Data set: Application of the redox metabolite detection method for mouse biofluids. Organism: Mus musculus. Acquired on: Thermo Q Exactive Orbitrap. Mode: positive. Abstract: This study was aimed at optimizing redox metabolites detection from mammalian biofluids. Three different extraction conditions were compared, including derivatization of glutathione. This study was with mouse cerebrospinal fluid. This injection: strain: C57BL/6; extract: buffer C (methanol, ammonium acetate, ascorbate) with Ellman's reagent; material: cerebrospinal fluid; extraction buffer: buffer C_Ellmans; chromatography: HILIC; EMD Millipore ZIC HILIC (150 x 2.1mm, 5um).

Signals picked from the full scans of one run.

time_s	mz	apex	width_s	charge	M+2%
795	146.165	2.7e4	22	-	-
795	154.086	2.6e4	22	-	-
795	217.107	2.6e4	9	-	-
795	257.967	2.5e4	9	-	-
795	206.067	2.4e4	24	-	-
795	472.339	2.3e4	15	-	-
795	573.491	2.1e4	11	-	-
795	159.157	1.8e4	13	-	-
797	177.039	6.5e4	9	-	-
797	172.097	3.8e4	88	-	-
797	189.135	3.4e4	22	-	-
797	128.071	3.0e4	33	-	-
797	758.219	3.0e4	46	1	-
797	125.107	2.8e4	26	-	-
797	140.959	2.7e4	33	-	-
797	308.885	2.5e4	15	-	-
797	304.299	2.4e4	15	-	-
797	230.140	2.4e4	13	-	-
797	153.127	2.2e4	20	-	-
797	512.415	2.1e4	11	-	-
797	280.983	1.9e4	9	-	-
799	197.008	3.6e4	253	-	-
799	521.381	3.3e4	90	-	-
799	421.321	3.1e4	83	-	-
799	203.007	2.6e4	15	-	-
799	117.102	2.5e4	15	-	-
799	186.185	2.4e4	18	-	-
799	190.050	2.2e4	20	-	-
799	185.153	2.2e4	15	-	-
799	124.112	2.0e4	9	-	-
801	493.349	3.0e4	13	-	-
801	141.139	2.8e4	26	-	-
801	317.149	2.3e4	11	-	-
801	181.122	2.1e4	11	-	-
801	234.149	2.0e4	15	-	-
801	115.075	1.9e4	13	-	-
801	237.169	1.9e4	13	-	-
803	161.128	1.2e5	24	-	-
803	120.972	5.8e4	251	-	-
803	256.263	3.3e4	153	-	-
803	138.091	3.0e4	9	-	-
803	211.169	2.7e4	26	-	-
803	226.097	2.6e4	15	-	-
803	142.086	1.8e4	20	-	-
805	197.153	3.1e4	11	-	-
805	144.102	2.8e4	24	-	-
805	217.950	2.6e4	18	-	-
805	193.122	2.4e4	26	-	-
805	75.093	2.3e4	35	-	-
805	116.107	2.2e4	11	-	-
805	297.057	2.1e4	26	-	-
805	417.040	2.0e4	9	-	-
808	125.038	4.3e4	152	-	-
808	362.210	3.5e4	86	-	-
808	170.165	2.5e4	11	-	-
808	166.144	2.1e4	15	-	-
810	316.188	4.3e4	128	-	-
810	127.112	2.2e4	22	-	-
810	217.107	2.0e4	15	-	-
810	358.979	2.0e4	13	-	-
812	526.431	4.1e4	200	-	-
812	488.300	3.6e4	33	-	-
812	535.264	3.5e4	55	-	-
812	166.097	3.4e4	26	-	-
812	424.363	3.0e4	31	-	-
812	312.167	2.9e4	146	-	-
812	101.071	2.8e4	22	-	-
812	472.339	2.7e4	15	-	-
812	131.107	2.5e4	26	-	-
812	464.144	2.3e4	11	-	-
812	240.096	1.8e4	11	-	-
814	260.912	4.1e4	46	-	-
814	156.077	3.0e4	28	-	-
814	123.080	2.5e4	31	-	-
816	244.932	2.8e4	77	-	-
816	112.039	2.2e4	52	-	-
816	278.268	2.0e4	15	-	-
819	249.108	8.8e4	15	-	-
819	231.097	7.1e4	13	-	-
819	441.162	6.1e4	13	-	-
819	287.221	3.5e4	74	-	-
819	167.081	3.1e4	55	-	-
819	180.110	3.0e4	28	-	-
819	230.175	2.5e4	15	-	-
819	107.070	2.3e4	17	-	-
819	223.096	2.1e4	13	-	-
819	188.941	1.9e4	15	-	-
821	118.068	2.5e4	9	-	-
821	100.039	2.2e4	17	-	-
821	332.999	2.2e4	17	-	-
821	196.105	2.1e4	9	-	-
821	84.044	2.0e4	11	-	-
823	139.018	1.2e5	24	-	-
823	221.003	3.2e4	9	-	-
823	202.068	2.8e4	15	-	-
823	109.101	2.7e4	34	-	-
823	127.087	2.6e4	26	-	-
823	221.017	2.4e4	13	-	-
823	125.107	2.4e4	15	-	-
823	220.182	2.3e4	28	-	-
